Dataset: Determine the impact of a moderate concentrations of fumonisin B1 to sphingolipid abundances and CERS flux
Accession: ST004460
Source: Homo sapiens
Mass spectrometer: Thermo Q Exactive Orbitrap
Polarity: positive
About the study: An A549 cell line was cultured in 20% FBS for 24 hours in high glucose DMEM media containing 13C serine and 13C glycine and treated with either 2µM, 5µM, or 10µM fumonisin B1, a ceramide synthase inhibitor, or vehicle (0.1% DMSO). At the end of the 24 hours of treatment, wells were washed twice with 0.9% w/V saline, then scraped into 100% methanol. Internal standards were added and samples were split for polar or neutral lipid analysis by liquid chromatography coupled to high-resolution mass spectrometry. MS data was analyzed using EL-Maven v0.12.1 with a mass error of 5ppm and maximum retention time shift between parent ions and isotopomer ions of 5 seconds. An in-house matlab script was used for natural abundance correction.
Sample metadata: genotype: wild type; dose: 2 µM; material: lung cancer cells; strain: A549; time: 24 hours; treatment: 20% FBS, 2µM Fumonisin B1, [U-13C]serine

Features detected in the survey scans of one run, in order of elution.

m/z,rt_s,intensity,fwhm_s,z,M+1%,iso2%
688.491,666,9.7e5,8,1,44,-
712.491,666,7.3e5,5,1,47,-
728.296,666,4.7e5,4,-,-,-
750.564,666,4.7e5,6,-,-,-
897.547,666,3.1e5,3,-,-,-
810.526,666,3.0e5,7,-,-,-
904.824,666,2.9e5,9,-,-,-
795.549,666,2.1e5,7,-,-,-
1572.118,666,1.8e5,4,-,-,-
803.592,666,1.7e5,4,-,-,-
742.538,667,1.3e6,13,1,51,-
715.575,667,1.3e6,5,1,40,-
868.591,667,6.4e5,5,1,45,-
826.536,667,4.7e5,7,1,72,-
807.563,667,3.6e5,7,-,-,-
761.202,667,3.5e5,5,-,-,-
686.510,667,3.4e5,6,-,-,-
864.802,667,3.1e5,8,-,-,-
1666.112,667,2.8e5,8,1,113,-
760.265,667,2.7e5,4,-,-,-
620.465,667,2.6e5,4,-,-,-
1694.137,667,2.3e5,4,-,-,-
913.581,667,1.9e6,5,1,61,19
935.562,667,1.1e6,5,1,65,-
826.559,667,6.7e5,6,1,69,-
741.347,667,5.5e5,4,-,-,-
794.561,667,4.5e5,6,-,-,-
1729.126,667,3.2e5,11,1,64,-
559.494,667,2.5e5,7,-,-,-
807.303,667,2.5e5,3,-,-,-
675.543,667,1.7e5,3,-,-,-
724.321,668,1.4e6,5,-,-,-
592.538,668,1.3e6,7,1,22,-
803.557,668,1.0e6,5,-,-,-
1594.104,668,3.3e5,6,1,110,87
976.833,668,1.8e5,4,-,-,-
886.550,668,1.8e5,3,-,-,-
806.560,668,1.7e6,8,-,-,-
564.429,668,1.0e6,5,1,33,-
923.291,668,5.6e5,14,1,45,-
